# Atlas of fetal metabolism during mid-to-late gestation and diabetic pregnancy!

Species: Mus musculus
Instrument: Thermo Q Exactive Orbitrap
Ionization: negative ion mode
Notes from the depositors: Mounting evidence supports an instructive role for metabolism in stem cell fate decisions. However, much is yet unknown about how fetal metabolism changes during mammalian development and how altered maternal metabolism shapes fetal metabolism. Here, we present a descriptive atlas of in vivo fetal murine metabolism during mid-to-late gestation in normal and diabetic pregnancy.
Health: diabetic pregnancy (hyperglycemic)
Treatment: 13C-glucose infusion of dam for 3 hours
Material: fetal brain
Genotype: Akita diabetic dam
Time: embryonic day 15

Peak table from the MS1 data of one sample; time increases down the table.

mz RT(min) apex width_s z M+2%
300.0371 5.92 1.9e5 29 - -
88.0385 5.92 1.8e5 22 - -
187.1066 5.92 1.8e5 22 1 -
114.0669 5.92 1.6e5 22 - -
222.0420 5.92 1.1e5 22 - -
114.0508 5.92 9.0e4 22 - -
292.0451 5.92 4.2e4 22 - -
481.1494 5.92 3.8e4 19 - -
154.9451 5.92 3.6e4 54 - -
128.0081 5.92 3.6e4 19 - -
228.9914 5.92 3.3e4 35 - -
264.1068 5.92 3.2e4 29 - -
305.0091 5.92 3.0e4 16 - -
132.0646 5.92 3.0e4 28 - -
218.0203 5.92 3.0e4 22 - -
429.1479 5.92 2.9e4 32 - -
305.0604 5.92 2.8e4 13 - -
336.8958 5.92 2.6e4 41 - -
114.0445 5.92 2.6e4 16 - -
201.0858 5.92 2.5e4 29 - -
265.0718 5.92 2.4e4 16 - -
343.0605 5.92 2.1e4 26 - -
406.8990 5.92 2.0e4 22 - -
138.0209 5.92 1.9e4 16 - -
253.0293 5.92 1.7e4 35 - -
232.0627 5.92 1.6e4 22 - -
132.0281 5.97 2.4e5 35 - -
354.0291 5.97 2.0e5 19 1 -
166.0158 5.97 1.4e5 22 - -
252.1069 5.97 1.1e5 22 - -
372.0909 5.97 8.1e4 19 - -
242.0389 5.97 7.3e4 22 - -
413.1332 5.97 7.1e4 22 - -
405.1011 5.97 6.9e4 16 - -
399.0934 5.97 6.4e4 16 - -
272.0592 5.97 5.9e4 25 - -
594.2055 5.97 5.5e4 13 - -
473.1171 5.97 5.3e4 16 - -
277.0842 5.97 5.2e4 19 - -
361.1376 5.97 5.0e4 13 - -
354.0802 5.97 4.5e4 19 - -
180.0379 5.97 4.2e4 22 - -
115.0510 5.97 3.9e4 25 - -
170.9913 5.97 3.7e4 25 - -
317.1093 5.97 3.5e4 16 - -
142.9964 5.97 3.4e4 35 - -
144.0645 5.97 3.2e4 48 - -
182.9952 5.97 3.1e4 51 - -
223.0704 5.97 3.1e4 19 - -
350.0872 5.97 2.8e4 13 - -
249.0403 5.97 2.5e4 28 - -
339.0913 5.97 2.4e4 16 - -
112.0384 5.97 2.3e4 254 - -
148.0311 5.97 2.2e4 48 - -
217.1173 5.97 2.1e4 16 - -
166.0458 5.97 2.0e4 94 - -
243.0853 5.97 1.9e4 51 - -
176.0178 5.97 1.8e4 26 - -
232.0918 5.97 1.8e4 22 - -
215.1017 5.97 1.8e4 13 - -
334.9889 6.03 2.4e5 19 1 15
239.0016 6.03 2.3e5 19 - -
316.9783 6.03 1.3e5 19 - -
308.9928 6.03 1.3e5 22 - -
115.0016 6.03 1.1e5 22 - -
211.0373 6.03 9.9e4 22 - -
162.0386 6.03 9.6e4 22 - -
114.0582 6.03 9.4e4 25 - -
167.0110 6.03 9.1e4 19 - -
252.0639 6.03 9.1e4 19 - -
229.0460 6.03 7.9e4 16 - -
333.9926 6.03 7.0e4 19 - -
282.0822 6.03 7.0e4 25 - -
114.0574 6.03 6.5e4 29 - -
238.0051 6.03 5.8e4 22 - -
369.0957 6.03 5.2e4 19 - -
315.9819 6.03 3.7e4 16 - -
114.0176 6.03 3.5e4 32 - -
247.0915 6.03 3.4e4 25 - -
163.0379 6.03 3.2e4 22 - -
333.0097 6.03 2.6e4 16 - -
216.0854 6.03 2.4e4 54 - -
114.0638 6.03 2.3e4 13 - -
94.9888 6.03 2.2e4 133 - -
174.0752 6.03 2.2e4 48 - -
362.0747 6.03 2.1e4 13 - -
377.1536 6.03 2.0e4 31 - -
308.0105 6.03 1.8e4 16 - -
154.0601 6.03 1.6e4 29 - -
137.9845 6.03 1.6e4 32 - -
139.0412 6.08 1.7e5 19 - -
138.0377 6.08 1.4e5 19 - -
114.0683 6.08 9.5e4 31 - -
159.0390 6.08 8.9e4 16 - -
290.0861 6.08 6.0e4 19 - -
338.0012 6.08 5.9e4 16 - -
159.0754 6.08 5.4e4 19 - -
283.0761 6.08 5.1e4 29 - -
356.0629 6.08 4.5e4 12 - -
114.0214 6.08 3.4e4 22 - -
130.0126 6.08 3.3e4 22 - -
166.0321 6.08 2.7e4 35 - -
88.0021 6.08 2.1e4 110 - -
311.1129 6.08 2.1e4 13 - -
378.1008 6.08 1.9e4 19 - -
209.0647 6.08 1.4e4 19 - -
341.1690 6.13 2.3e5 15 1 -
355.0491 6.13 1.5e5 15 - -
294.0855 6.13 1.2e5 19 - -
363.1509 6.13 6.7e4 15 - -
325.0383 6.13 5.8e4 38 - -
339.1895 6.13 5.0e4 15 - -
362.0998 6.13 4.0e4 22 - -
175.0704 6.13 3.5e4 51 - -
552.2554 6.13 3.1e4 12 - -
174.0104 6.13 1.9e4 28 - -
130.9965 6.13 1.7e4 28 - -
245.1122 6.18 1.1e5 22 - -
364.1029 6.18 1.1e5 16 - -
135.0423 6.18 1.0e5 22 - -
96.9755 6.18 6.9e4 326 - -
342.1167 6.18 5.3e4 28 - -
141.0648 6.18 2.6e4 18 - -
238.0483 6.18 2.5e4 22 - -
114.9560 6.18 1.9e4 130 - -
97.0251 6.18 1.8e4 16 - -
356.1171 6.23 2.4e5 19 1 -
309.0439 6.23 1.5e5 38 1 -
141.0147 6.23 9.6e4 22 - -
83.0120 6.23 7.2e4 25 - -
185.0045 6.23 6.9e4 22 - -
326.0702 6.23 6.1e4 38 - -
225.0358 6.23 4.9e4 13 - -
163.0157 6.23 4.1e4 19 - -
381.2211 6.23 3.8e4 13 - -
163.0464 6.23 3.5e4 25 - -
120.0647 6.23 2.5e4 16 - -
103.9182 6.23 2.5e4 34 - -
324.1274 6.23 2.4e4 13 - -
363.1060 6.23 2.3e4 12 - -
282.2782 6.23 1.6e4 19 - -
158.1165 6.28 2.3e5 25 1 -
307.0453 6.28 1.9e5 32 - -
73.0277 6.28 1.8e5 25 - -
99.0432 6.28 1.4e5 25 - -
262.1276 6.28 1.4e5 16 - -
345.1009 6.28 1.3e5 50 - -
160.0957 6.28 1.2e5 19 - -
135.0151 6.28 8.8e4 28 - -
203.1016 6.28 8.7e4 19 - -
182.9540 6.28 7.5e4 79 - -
178.1063 6.28 6.3e4 22 - -
383.2003 6.28 5.3e4 19 - -
152.9938 6.28 4.9e4 22 - -
204.0857 6.28 4.0e4 25 - -
542.3247 6.28 2.5e4 13 - -
193.0332 6.28 2.3e4 25 - -
230.9841 6.28 1.9e4 98 - -
236.1716 6.28 1.8e4 13 - -
172.0956 6.28 1.6e4 22 - -
299.0595 6.34 2.2e5 22 1 -
135.0347 6.34 2.0e5 25 - -
135.0379 6.34 7.9e4 44 - -
135.0191 6.34 7.6e4 38 - -
259.0415 6.34 7.5e4 16 - -
219.0099 6.34 5.7e4 19 - -
321.0412 6.34 5.6e4 19 - -
277.0351 6.34 3.1e4 22 - -
164.9529 6.34 2.6e4 279 - -
197.0022 6.34 2.6e4 19 - -
101.0335 6.34 2.4e4 13 - -
191.0538 6.34 2.3e4 16 - -
245.0756 6.34 2.2e4 19 - -
519.1466 6.34 2.2e4 12 - -
103.0129 6.34 2.2e4 19 - -
301.0402 6.34 2.0e4 16 - -
141.0900 6.34 1.5e4 113 - -
197.0199 6.39 1.8e5 22 - -
157.0097 6.39 1.6e5 22 - -
234.0598 6.39 1.5e5 28 - -
432.1687 6.39 1.2e5 16 - -
80.9149 6.39 9.0e4 13 - -
454.1508 6.39 6.2e4 16 - -
173.0798 6.39 6.1e4 22 - -
372.1120 6.39 4.8e4 22 - -
430.1894 6.39 4.6e4 13 - -
403.0586 6.39 4.1e4 13 - -
309.0206 6.39 3.5e4 16 - -
269.0493 6.39 3.4e4 19 - -
175.0205 6.39 3.0e4 22 - -
168.0159 6.39 2.3e4 16 - -
101.0025 6.39 2.3e4 13 - -
456.1270 6.39 2.1e4 13 - -
190.0124 6.39 1.8e4 16 - -
135.0205 6.44 2.2e5 28 - -
181.0267 6.44 1.8e5 35 - -
346.1149 6.44 1.7e5 22 1 -
135.0483 6.44 1.5e5 22 - -
135.0362 6.44 1.4e5 22 - -
135.0428 6.44 1.1e5 25 - -
135.0394 6.44 1.1e5 22 - -
331.0506 6.44 1.0e5 22 - -
279.0346 6.44 6.7e4 22 - -
279.0027 6.44 6.1e4 22 - -
140.9171 6.44 5.4e4 19 - -
390.9974 6.44 5.3e4 16 - -
306.0491 6.44 5.0e4 32 - -
142.9152 6.44 4.9e4 22 - -
326.0871 6.44 4.6e4 22 - -
161.0240 6.44 4.0e4 25 - -
343.0852 6.44 4.0e4 25 - -
335.0475 6.44 2.9e4 13 - -
321.1108 6.44 2.8e4 16 - -
253.0908 6.44 2.2e4 19 - -
322.0798 6.50 2.4e5 25 - -
192.9863 6.50 2.1e5 16 - -
174.0386 6.50 2.0e5 35 - -
135.0175 6.50 1.8e5 22 - -
216.9519 6.50 1.4e5 16 - -
214.9537 6.50 1.3e5 19 - -
309.0609 6.50 1.3e5 19 - -
146.0802 6.50 1.1e5 28 - -
198.0694 6.50 8.4e4 16 - -
227.1015 6.50 5.8e4 88 - -
301.0750 6.50 5.4e4 16 - -
205.0356 6.50 5.0e4 16 - -
428.1006 6.50 3.4e4 13 - -
354.0905 6.50 2.8e4 22 - -
94.9911 6.50 2.6e4 22 - -
228.0327 6.50 2.4e4 13 - -
194.9944 6.50 2.3e4 22 - -
232.0439 6.50 2.2e4 16 - -
134.9860 6.55 2.1e5 13 - -
258.9803 6.55 1.1e5 19 - -
260.9782 6.55 1.1e5 19 - -
78.9170 6.55 9.2e4 32 - -
315.0543 6.55 7.5e4 25 - -
307.0646 6.55 7.5e4 19 - -
194.9833 6.55 6.6e4 13 - -
92.9261 6.55 5.9e4 19 - -
359.0451 6.55 5.3e4 16 - -
90.9694 6.55 4.9e4 163 - -
329.0966 6.55 4.5e4 19 - -
139.9824 6.55 4.0e4 19 - -
134.8629 6.55 3.8e4 35 - -
196.0628 6.55 3.6e4 19 - -
411.0794 6.55 3.5e4 13 - -
282.1173 6.55 3.5e4 22 - -
308.0648 6.55 3.5e4 16 - -
220.0264 6.55 3.4e4 16 - -
297.0441 6.55 2.7e4 19 - -
272.0524 6.55 2.4e4 13 - -
345.0647 6.55 2.2e4 32 - -
200.0540 6.55 2.1e4 13 - -
357.0278 6.55 2.1e4 13 - -
386.1274 6.60 2.4e5 16 1 -
199.8028 6.60 1.8e5 22 - -
270.9439 6.60 1.7e5 28 - -
162.8369 6.60 1.3e5 16 - -
335.0396 6.60 1.2e5 19 - -
160.8398 6.60 1.1e5 13 - -
248.0522 6.60 1.1e5 26 - -
132.8658 6.60 6.9e4 38 - -
308.0491 6.60 5.3e4 16 - -
134.8925 6.60 4.8e4 31 - -
403.1360 6.60 3.1e4 19 - -
182.9457 6.60 2.8e4 26 - -
224.0106 6.60 2.1e4 13 - -
208.9838 6.66 2.1e5 62 - -
410.0590 6.66 2.0e5 16 - -
272.9417 6.66 1.7e5 26 - -
241.9880 6.66 1.7e5 25 - -
416.1379 6.66 1.1e5 19 - -
133.0501 6.66 1.1e5 282 - -
214.9945 6.66 9.0e4 28 - -
394.1129 6.66 8.0e4 16 - -
330.0168 6.66 7.6e4 13 - -
224.9383 6.66 7.5e4 16 - -
362.0251 6.66 7.4e4 19 - -
400.0498 6.66 7.3e4 16 1 -
424.1236 6.66 7.2e4 13 - -
332.0144 6.66 7.1e4 16 - -
472.1269 6.66 7.1e4 19 - -
226.9361 6.66 7.0e4 16 - -
360.0272 6.66 6.6e4 16 - -
180.9888 6.66 6.1e4 22 - -
206.1009 6.66 5.3e4 19 - -
386.0540 6.66 4.8e4 13 - -
316.0779 6.66 4.6e4 22 - -
337.0388 6.66 4.5e4 13 - -
132.0556 6.66 4.4e4 16 - -
327.0840 6.66 3.8e4 44 - -
338.0597 6.66 3.5e4 13 - -
381.0279 6.66 3.2e4 12 - -
328.1015 6.66 3.1e4 13 - -
292.0883 6.66 3.0e4 16 - -
216.9914 6.66 2.9e4 22 - -
336.0717 6.71 2.3e5 16 - -
453.1184 6.71 2.2e5 19 1 -
286.0677 6.71 2.1e5 19 1 30
160.0593 6.71 1.8e5 22 - -
260.9958 6.71 1.8e5 19 - -
253.1013 6.71 1.8e5 22 - -
262.9939 6.71 1.7e5 19 - -
432.0418 6.71 1.6e5 16 - -
301.9872 6.71 1.4e5 19 - -
493.1304 6.71 1.4e5 16 - -
79.9549 6.71 1.3e5 13 - -
331.1123 6.71 1.2e5 19 - -
353.0867 6.71 9.7e4 47 - -
182.9340 6.71 9.7e4 46 - -
572.0753 6.71 9.6e4 19 - -
381.0816 6.71 9.4e4 19 - -
283.1114 6.71 8.2e4 25 - -
529.1610 6.71 8.0e4 16 - -
335.0756 6.71 7.6e4 16 - -
182.9535 6.71 7.6e4 38 - -
545.1221 6.71 7.3e4 12 - -
285.0437 6.71 7.1e4 22 - -
242.0522 6.71 5.7e4 16 - -
176.0543 6.71 5.6e4 25 - -
345.0086 6.71 5.4e4 19 - -
285.1182 6.71 4.1e4 16 - -
255.1081 6.71 3.8e4 13 - -
315.9640 6.71 3.2e4 12 - -
246.9595 6.71 2.1e4 282 - -
189.0019 6.76 2.1e5 28 - -
551.1353 6.76 1.9e5 13 - -
187.0897 6.76 1.8e5 22 - -
290.0861 6.76 1.6e5 19 - -
346.0048 6.76 1.6e5 22 - -
262.0720 6.76 1.5e5 22 - -
533.1247 6.76 1.4e5 16 - -
264.0138 6.76 1.4e5 19 - -
223.0665 6.76 1.3e5 19 - -
432.0949 6.76 1.3e5 16 - -
118.0347 6.76 1.2e5 19 - -
273.9737 6.76 1.1e5 16 - -
328.0860 6.76 9.6e4 19 - -
271.9758 6.76 9.4e4 16 - -
423.9819 6.76 8.9e4 19 - -
118.0643 6.76 8.6e4 15 - -
434.0575 6.76 8.4e4 19 - -
179.0175 6.76 8.2e4 28 - -
185.0102 6.76 6.9e4 16 - -
320.0088 6.76 6.6e4 13 - -
210.9807 6.76 6.0e4 65 - -
326.0621 6.76 5.2e4 12 - -
132.0646 6.76 4.6e4 19 - -
321.0463 6.76 4.1e4 13 - -
166.0205 6.76 2.7e4 139 - -
422.9852 6.76 2.4e4 13 - -
115.0016 6.81 2.2e5 35 - -
371.1334 6.81 2.1e5 19 1 -
242.0721 6.81 2.1e5 22 - -
396.0920 6.81 1.7e5 15 - -
170.9948 6.81 1.7e5 79 - -
189.0860 6.81 1.6e5 19 - -
195.0187 6.81 1.6e5 12 - -
242.0424 6.81 1.6e5 19 - -
388.1069 6.81 1.5e5 12 - -
72.0073 6.81 1.5e5 25 - -
176.0074 6.81 1.4e5 16 - -
74.0229 6.81 1.2e5 22 - -
438.0886 6.81 1.2e5 12 - -
338.0755 6.81 1.1e5 19 - -
228.0259 6.81 1.1e5 16 - -
132.0281 6.81 1.0e5 19 - -
476.1581 6.81 9.7e4 12 - -
384.0755 6.81 9.3e4 19 - -
391.1329 6.81 9.2e4 15 - -
446.1479 6.81 9.2e4 12 - -
208.9326 6.81 8.3e4 25 - -
242.0116 6.81 7.1e4 16 - -
373.0958 6.81 7.1e4 19 - -
355.1027 6.81 6.8e4 22 - -
228.0069 6.81 6.3e4 25 - -
158.0412 6.81 6.2e4 12 - -
331.0852 6.81 6.0e4 16 - -
209.0646 6.81 5.9e4 22 - -
405.0854 6.81 5.3e4 15 - -
225.0633 6.81 5.0e4 19 - -
244.0653 6.81 4.9e4 12 - -
370.1375 6.81 4.7e4 12 - -
395.0604 6.81 4.6e4 15 - -
274.1754 6.81 4.3e4 19 - -
319.0009 6.81 4.0e4 12 - -
357.0648 6.81 3.3e4 31 - -
202.0813 6.81 2.9e4 25 - -
380.0979 6.81 2.7e4 22 - -
214.0468 6.81 2.7e4 19 - -
331.0692 6.87 2.0e5 22 - -
377.1272 6.87 2.0e5 15 - -
482.1146 6.87 1.7e5 15 - -
292.1017 6.87 1.7e5 15 - -
226.0104 6.87 1.5e5 31 - -
247.0381 6.87 1.4e5 15 - -
118.0626 6.87 1.3e5 21 - -
398.0956 6.87 1.1e5 15 - -
256.0474 6.87 9.6e4 31 - -
